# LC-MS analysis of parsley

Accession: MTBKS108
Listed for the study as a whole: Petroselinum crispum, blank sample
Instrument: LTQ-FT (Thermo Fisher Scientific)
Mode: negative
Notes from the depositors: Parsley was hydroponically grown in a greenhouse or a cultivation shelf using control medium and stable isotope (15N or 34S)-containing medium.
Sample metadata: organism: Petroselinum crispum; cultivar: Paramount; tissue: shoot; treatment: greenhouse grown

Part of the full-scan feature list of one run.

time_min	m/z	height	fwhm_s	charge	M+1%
9.53	526.197	2.1e4	14	-	-
9.53	588.903	1.8e4	41	-	-
9.61	586.906	3.3e4	35	-	-
9.65	744.858	4.1e4	43	-	-
9.65	614.900	3.6e4	39	-	-
9.69	388.937	7.7e4	46	1	21
9.73	602.883	6.6e4	46	1	42
9.73	616.897	2.4e4	41	-	-
9.73	587.906	2.2e4	41	-	-
9.73	472.925	2.2e4	44	1	49
9.77	273.960	9.7e4	41	-	-
9.77	630.878	9.0e4	43	1	54
9.77	387.940	5.9e4	46	-	-
9.77	615.901	2.3e4	39	-	-
9.77	860.837	2.1e4	32	1	64
9.80	874.816	2.6e4	39	-	-
9.80	650.025	2.4e4	22	-	-
9.80	843.105	2.2e4	43	-	-
9.80	732.840	2.2e4	41	-	-
9.80	614.746	1.8e4	46	-	-
9.80	690.651	1.8e4	17	-	-
9.83	762.833	5.1e4	39	-	-
9.83	745.859	3.7e4	41	-	-
9.83	876.815	3.5e4	39	-	-
9.83	581.604	3.0e4	25	-	-
9.83	526.215	2.6e4	32	-	-
9.83	480.458	2.2e4	11	-	-
9.83	613.914	2.1e4	32	-	-
9.83	989.798	2.1e4	32	-	-
9.86	648.852	3.6e4	41	-	-
9.86	746.856	3.1e4	41	1	68
9.86	875.817	2.9e4	41	-	-
9.89	581.616	2.9e4	21	-	-
9.89	526.224	2.8e4	10	-	-
9.89	650.038	2.5e4	32	-	-
9.89	990.797	2.4e4	37	1	80
9.89	613.927	2.1e4	21	-	-
9.89	1005.775	2.0e4	32	2	72
9.89	941.795	1.8e4	27	2	73
9.89	504.881	1.8e4	37	-	-
9.92	760.836	7.9e4	41	1	73
9.92	763.833	2.4e4	37	-	-
9.92	480.463	2.0e4	21	-	-
9.92	964.836	1.9e4	43	-	-
9.92	562.957	1.9e4	46	-	-
9.92	158.978	1.8e4	46	-	-
9.96	646.855	9.8e4	41	1	44
9.96	662.833	8.2e4	27	1	40
9.96	890.794	3.1e4	34	-	-
9.96	891.795	2.9e4	22	1	90
9.96	289.938	2.7e4	41	-	-
10.00	618.861	8.6e4	41	1	39
10.00	776.813	7.5e4	27	1	52
10.00	792.791	4.0e4	22	1	37
10.00	434.872	3.4e4	23	-	-
10.00	634.838	3.3e4	22	1	31
10.00	581.636	2.8e4	13	-	-
10.00	650.062	2.5e4	17	-	-
10.00	1004.775	2.3e4	20	-	-
10.00	613.950	2.2e4	11	-	-
10.00	906.771	2.0e4	22	1	59
10.00	736.738	1.8e4	16	-	-
10.00	748.819	1.7e4	30	1	44
10.03	304.914	6.4e4	27	-	-
10.03	678.811	3.8e4	19	-	-
10.03	564.830	1.9e4	19	-	-
10.03	962.254	1.8e4	46	-	-
10.03	526.228	1.8e4	21	-	-
10.07	526.238	1.9e4	18	-	-
10.68	534.791	2.3e4	17	-	-
10.72	532.793	5.3e4	22	-	-
10.72	364.870	3.0e4	20	-	-
10.76	616.754	6.9e4	17	1	8
10.76	700.715	6.7e4	17	1	11
10.76	448.831	3.5e4	20	-	-
10.76	708.701	2.6e4	12	-	-
10.76	1120.521	2.2e4	12	1	47
10.76	552.763	2.0e4	17	-	-
10.80	1138.494	8.0e4	12	1	27
10.80	784.676	6.9e4	17	1	14
10.80	759.669	6.7e4	12	1	49
10.80	868.638	6.4e4	15	1	22
10.80	1136.496	6.4e4	12	1	55
10.80	843.630	5.8e4	12	1	55
10.80	952.599	5.8e4	15	-	-
10.80	758.670	5.6e4	12	-	-
10.80	675.707	5.1e4	12	1	53
10.80	972.569	4.9e4	15	-	-
10.80	674.708	4.6e4	12	-	-
10.80	927.591	4.4e4	12	1	76
10.80	804.647	4.3e4	17	-	-
10.80	1222.456	4.0e4	12	-	-
10.80	954.597	4.0e4	17	-	-
10.80	1036.561	3.9e4	15	-	-
10.80	720.685	3.9e4	15	-	-
10.80	842.631	3.8e4	12	-	-
10.80	835.643	3.7e4	15	1	56
10.80	212.921	3.7e4	21	-	-
10.80	1038.559	3.6e4	15	-	-
10.80	709.701	3.6e4	15	1	27
10.80	1011.552	3.5e4	12	1	92
10.80	751.682	3.4e4	15	-	-
10.80	793.662	3.4e4	15	-	-
10.80	877.624	3.4e4	12	-	-
10.80	1306.417	3.4e4	10	1	41
10.80	1056.533	3.3e4	15	-	-
10.80	750.682	2.9e4	12	-	-
10.80	926.593	2.9e4	10	-	-
10.80	636.724	2.9e4	15	-	-
10.80	1220.459	2.9e4	12	-	-
10.80	961.585	2.8e4	10	-	-
10.80	876.625	2.7e4	12	-	-
10.80	792.663	2.6e4	12	-	-
10.80	1129.508	2.5e4	10	1	57
10.80	666.722	2.4e4	15	-	-
10.80	1010.554	2.4e4	10	-	-
10.80	919.604	2.2e4	15	-	-
10.80	1206.483	2.2e4	10	-	-
10.80	1088.526	2.1e4	10	1	49
10.80	1046.546	1.9e4	10	-	-
10.80	960.585	1.9e4	10	-	-
10.84	212.921	3.2e4	22	-	-
10.84	526.196	2.9e4	12	-	-
10.84	1214.468	2.1e4	12	-	-
10.84	690.627	1.9e4	7	-	-
10.88	890.567	9.4e4	7	-	-
10.88	974.528	7.0e4	7	-	-
10.88	808.604	7.0e4	7	-	-
10.88	976.527	6.5e4	7	-	-
10.88	892.565	6.4e4	7	-	-
10.92	812.563	8.9e4	16	-	-
10.92	386.800	8.7e4	14	-	-
10.92	724.643	6.9e4	9	-	-
10.92	896.524	6.7e4	16	1	17
10.92	302.839	5.7e4	18	-	-
10.92	814.560	4.8e4	16	-	-
10.92	980.486	4.6e4	16	1	35
10.92	1064.447	2.6e4	7	-	-
10.92	684.642	2.1e4	13	-	-
10.92	726.622	2.0e4	7	-	-
10.92	811.581	2.0e4	9	-	-
10.92	712.627	1.8e4	13	-	-
10.92	432.806	1.8e4	16	-	-
10.92	725.623	1.8e4	13	-	-
10.96	560.679	9.2e4	16	-	-
10.96	818.519	6.6e4	13	1	25
10.96	646.638	5.4e4	16	-	-
10.96	902.480	4.5e4	13	-	-
10.96	988.440	3.8e4	13	-	-
10.96	904.478	3.5e4	13	-	-
10.96	986.442	3.3e4	13	-	-
10.96	581.610	3.3e4	14	-	-
10.96	526.219	3.1e4	7	-	-
10.96	650.032	3.1e4	19	-	-
10.96	1072.402	2.8e4	13	-	-
10.96	1070.403	2.4e4	13	-	-
10.96	736.701	2.3e4	11	-	-
10.96	544.705	1.8e4	11	-	-
10.99	316.845	7.5e4	9	-	-
10.99	574.685	7.5e4	13	-	-
10.99	490.724	7.2e4	9	-	-
10.99	400.806	6.7e4	11	-	-
10.99	542.686	6.7e4	9	-	-
10.99	438.762	6.3e4	13	-	-
10.99	626.647	6.3e4	9	-	-
10.99	522.724	6.2e4	13	-	-
10.99	696.602	6.1e4	13	-	-
10.99	734.557	5.7e4	13	1	26
10.99	612.641	5.0e4	11	-	-
10.99	664.603	4.4e4	9	-	-
10.99	824.475	4.3e4	9	-	-
10.99	716.564	3.5e4	9	-	-
10.99	826.473	3.4e4	11	-	-
10.99	994.397	3.4e4	9	-	-
10.99	908.436	3.3e4	9	-	-
10.99	452.768	3.3e4	9	-	-
10.99	354.801	3.2e4	13	-	-
10.99	992.399	3.2e4	13	-	-
10.99	786.519	2.9e4	9	-	-
10.99	658.646	2.8e4	11	-	-
10.99	910.435	2.8e4	9	-	-
10.99	576.683	2.7e4	9	-	-
10.99	1078.357	2.7e4	9	-	-
10.99	702.558	2.6e4	9	-	-
10.99	406.763	2.6e4	9	-	-
10.99	748.563	2.6e4	9	-	-
10.99	832.429	2.5e4	9	-	-
10.99	628.644	2.5e4	9	-	-
10.99	544.684	2.3e4	9	-	-
10.99	788.517	2.2e4	9	-	-
10.99	614.639	2.2e4	9	-	-
10.99	666.600	2.2e4	9	-	-
10.99	180.921	2.0e4	9	-	-
10.99	492.723	2.0e4	9	-	-
10.99	524.722	1.9e4	13	-	-
10.99	392.757	1.9e4	13	-	-
10.99	1162.320	1.7e4	9	-	-
11.03	264.883	5.4e4	16	-	-
11.03	348.844	4.3e4	18	-	-
11.03	698.599	3.9e4	11	-	-
